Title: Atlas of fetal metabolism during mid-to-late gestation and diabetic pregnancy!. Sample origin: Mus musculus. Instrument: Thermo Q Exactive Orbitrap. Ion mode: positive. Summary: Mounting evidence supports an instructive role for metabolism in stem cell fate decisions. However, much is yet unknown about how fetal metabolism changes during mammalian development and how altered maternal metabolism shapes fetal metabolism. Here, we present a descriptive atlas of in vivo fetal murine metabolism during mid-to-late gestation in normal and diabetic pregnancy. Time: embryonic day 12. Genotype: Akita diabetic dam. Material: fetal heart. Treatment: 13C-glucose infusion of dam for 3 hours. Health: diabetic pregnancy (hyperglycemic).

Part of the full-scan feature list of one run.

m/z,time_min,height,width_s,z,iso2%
297.0190,11.28,7.6e3,21,-,-
185.0894,11.28,7.6e3,14,-,-
179.0101,11.28,6.3e3,38,-,-
272.2578,11.28,6.2e3,32,-,-
235.0512,11.28,6.1e3,14,-,-
133.0919,11.33,2.1e4,28,-,-
133.1123,11.33,1.6e4,25,-,-
70.0658,11.33,8.9e3,14,-,-
208.1543,11.33,5.4e3,90,-,-
198.0069,11.33,5.1e3,31,-,-
146.1649,11.39,1.7e5,184,-,-
162.9288,11.39,2.3e4,93,-,-
445.1639,11.39,1.1e4,94,-,-
190.1435,11.39,5.9e3,56,-,-
240.1703,11.45,1.1e4,62,-,-
153.0907,11.45,8.4e3,502,-,-
311.1991,11.50,2.7e4,41,-,-
201.9725,11.50,1.7e4,93,-,-
83.0860,11.50,1.2e4,44,-,-
180.9037,11.50,1.1e4,90,-,-
100.1233,11.50,7.6e3,27,-,-
340.0405,11.50,7.4e3,76,-,-
204.9224,11.50,5.6e3,21,-,-
286.8484,11.50,5.6e3,17,-,-
212.1252,11.57,4.1e4,44,-,-
212.0743,11.57,2.4e4,75,-,-
290.2681,11.57,1.0e4,486,-,-
405.1984,11.57,9.1e3,96,-,-
356.0050,11.57,8.5e3,86,-,-
198.9052,11.57,8.0e3,79,-,-
198.0007,11.57,7.8e3,79,-,-
340.2221,11.57,7.4e3,20,-,-
353.2059,11.57,7.3e3,431,-,-
174.1486,11.57,7.3e3,420,-,-
528.4972,11.57,6.2e3,134,-,-
187.1326,11.57,6.1e3,54,-,-
184.9198,11.57,5.8e3,76,-,-
156.9904,11.57,5.0e3,48,-,-
234.0645,11.57,4.1e3,34,-,-
185.1282,11.62,2.6e5,24,2,-
598.0667,11.62,2.2e5,20,1,20
603.0227,11.62,9.1e4,20,1,19
405.0083,11.62,5.2e4,20,-,-
604.0868,11.62,4.5e4,17,-,-
601.0766,11.62,3.9e4,20,1,-
625.0047,11.62,3.8e4,17,1,19
422.0349,11.62,2.5e4,20,-,-
609.0430,11.62,1.8e4,17,-,-
174.1599,11.62,1.6e4,31,-,-
581.0407,11.62,1.4e4,13,-,-
606.0329,11.62,1.4e4,17,-,-
814.1084,11.62,1.1e4,13,-,-
229.1989,11.62,8.4e3,181,-,-
171.1202,11.62,7.6e3,93,-,-
300.2008,11.62,7.6e3,137,-,-
221.0168,11.62,7.3e3,89,-,-
245.1491,11.62,6.1e3,44,-,-
222.1120,11.62,5.9e3,51,-,-
106.9718,11.62,5.5e3,79,-,-
212.1310,11.67,5.8e4,34,-,-
261.1204,11.67,3.0e4,103,-,-
212.0717,11.67,2.5e4,37,-,-
212.1200,11.67,1.4e4,62,-,-
228.1700,11.67,1.3e4,27,-,-
161.1054,11.67,9.6e3,17,-,-
177.0544,11.67,8.7e3,478,-,-
226.9359,11.67,8.5e3,83,-,-
268.8927,11.67,7.9e3,83,-,-
142.1225,11.67,7.1e3,451,-,-
200.2007,11.67,7.0e3,522,-,-
213.1118,11.67,5.3e3,44,-,-
331.0015,11.67,5.3e3,41,-,-
164.1279,11.73,7.9e4,31,1,-
372.2152,11.73,5.1e4,20,-,-
183.1100,11.73,3.2e4,20,-,-
205.0923,11.73,1.4e4,20,-,-
243.1573,11.73,1.3e4,24,-,-
166.9747,11.73,1.1e4,93,-,-
384.2198,11.73,1.0e4,142,-,-
219.9827,11.73,9.9e3,89,-,-
197.0083,11.73,8.0e3,90,-,-
220.1325,11.73,7.5e3,66,-,-
152.0703,11.73,6.5e3,34,-,-
202.0683,11.73,6.2e3,41,-,-
162.1252,11.73,6.0e3,17,-,-
205.1180,11.73,5.6e3,34,-,-
218.8950,11.73,5.4e3,69,-,-
304.9360,11.73,5.3e3,28,-,-
212.0189,11.79,2.4e4,21,-,-
254.1606,11.79,1.8e4,38,-,-
290.0338,11.79,1.6e4,93,-,-
244.0329,11.79,8.1e3,97,-,-
297.9598,11.79,7.7e3,48,-,-
277.0942,11.79,6.5e3,44,-,-
176.9613,11.79,6.3e3,41,-,-
209.1284,11.79,6.3e3,20,-,-
197.1532,11.79,6.1e3,100,-,-
227.1384,11.79,6.0e3,96,-,-
239.9637,11.79,5.6e3,48,-,-
340.0280,11.79,5.4e3,52,-,-
188.9574,11.84,4.7e3,41,-,-
181.1332,11.84,4.1e3,21,-,-
168.9458,11.90,2.5e4,93,-,-
203.9555,11.90,2.4e4,93,-,-
212.1153,11.90,2.2e4,102,-,-
120.9723,11.90,2.0e4,93,-,-
202.9213,11.96,2.5e4,93,-,-
186.9438,11.96,1.9e4,89,-,-
162.9067,11.96,1.5e4,38,-,-
198.0070,11.96,5.7e3,24,-,-
234.9174,11.96,5.2e3,17,-,-
183.1377,11.96,4.6e3,27,-,-
325.1596,12.01,1.1e5,28,1,-
347.1414,12.01,3.6e4,24,-,-
144.9272,12.01,2.4e4,93,-,-
487.2118,12.01,1.1e4,24,-,-
184.8889,12.01,9.1e3,31,-,-
187.0962,12.01,7.7e3,117,-,-
137.1324,12.01,6.9e3,55,-,-
246.9214,12.01,6.4e3,27,-,-
220.1771,12.01,5.7e3,44,-,-
126.0525,12.01,5.5e3,14,-,-
136.9496,12.07,1.1e4,96,-,-
96.9576,12.07,9.3e3,96,-,-
124.0411,12.07,8.1e3,142,-,-
296.2576,12.07,7.7e3,103,-,-
504.3223,12.07,7.5e3,14,-,-
369.1231,12.07,7.5e3,17,-,-
244.9325,12.07,5.7e3,17,-,-
203.9334,12.07,5.3e3,14,-,-
226.9038,12.07,4.9e3,18,-,-
237.1228,12.07,4.8e3,21,-,-
140.9713,12.13,5.8e3,41,-,-
184.9658,12.13,5.5e3,24,-,-
316.2838,12.19,6.8e3,110,-,-
286.2005,12.19,5.3e3,31,-,-
100.0396,12.24,4.9e3,20,-,-
212.1369,12.30,3.0e4,54,-,-
298.2734,12.30,7.9e3,44,-,-
238.0911,12.30,6.4e3,31,-,-
137.0806,12.30,6.2e3,51,-,-
227.1999,12.30,5.7e3,51,-,-
212.0594,12.36,1.2e5,33,-,-
276.1950,12.36,4.7e4,650,-,-
231.0687,12.36,4.6e4,43,-,-
289.0527,12.36,4.5e4,33,-,-
147.1615,12.36,4.4e4,26,-,-
212.0680,12.36,1.8e4,67,-,-
147.0999,12.36,1.4e4,20,-,-
289.0403,12.36,1.1e4,40,-,-
299.2573,12.36,8.6e3,154,-,-
150.0759,12.36,7.6e3,465,-,-
297.0401,12.36,7.3e3,36,-,-
211.8485,12.36,7.3e3,54,-,-
392.2863,12.36,7.1e3,95,-,-
211.0719,12.36,6.7e3,26,-,-
251.0540,12.36,6.2e3,26,-,-
147.0661,12.41,9.9e4,10,-,-
84.0813,12.41,6.3e4,13,-,-
267.1121,12.41,6.1e4,33,1,-
251.1344,12.41,4.7e4,36,1,18
209.0744,12.41,4.4e4,40,-,-
212.0530,12.41,2.9e4,47,-,-
225.0516,12.41,1.8e4,40,-,-
267.0586,12.41,1.5e4,36,-,-
273.0676,12.41,1.4e4,36,-,-
291.0782,12.41,1.0e4,26,-,-
253.1794,12.41,1.0e4,588,-,-
189.0812,12.41,9.2e3,20,-,-
153.0504,12.41,8.9e3,166,-,-
134.0810,12.41,8.6e3,160,-,-
239.1484,12.41,8.0e3,54,-,-
170.0919,12.41,8.0e3,30,-,-
128.1069,12.41,7.6e3,509,-,-
196.1175,12.41,7.5e3,113,-,-
138.0659,12.41,7.4e3,30,-,-
387.0293,12.41,6.9e3,26,-,-
108.0809,12.41,6.2e3,37,-,-
317.1534,12.41,5.6e3,16,-,-
212.1276,12.46,1.2e5,129,1,-
315.1993,12.46,1.1e5,20,1,-
191.1022,12.46,9.5e4,26,1,-
185.0683,12.46,7.3e4,23,-,-
337.1812,12.46,7.0e4,23,-,-
359.1631,12.46,5.6e4,23,1,-
315.1868,12.46,5.0e4,23,-,-
173.1090,12.46,4.8e4,30,-,-
129.1021,12.46,4.7e4,23,-,-
212.1773,12.46,4.6e4,16,-,-
226.0856,12.46,4.1e4,33,-,-
331.1641,12.46,3.7e4,23,-,-
340.1885,12.46,3.6e4,20,-,-
267.0708,12.46,3.6e4,33,-,-
423.1814,12.46,3.4e4,23,-,-
210.1081,12.46,3.3e4,33,-,-
337.1687,12.46,3.2e4,26,-,-
353.1462,12.46,2.9e4,23,-,-
317.2175,12.46,2.7e4,23,-,-
477.2694,12.46,2.6e4,16,-,-
207.0505,12.46,2.4e4,30,-,-
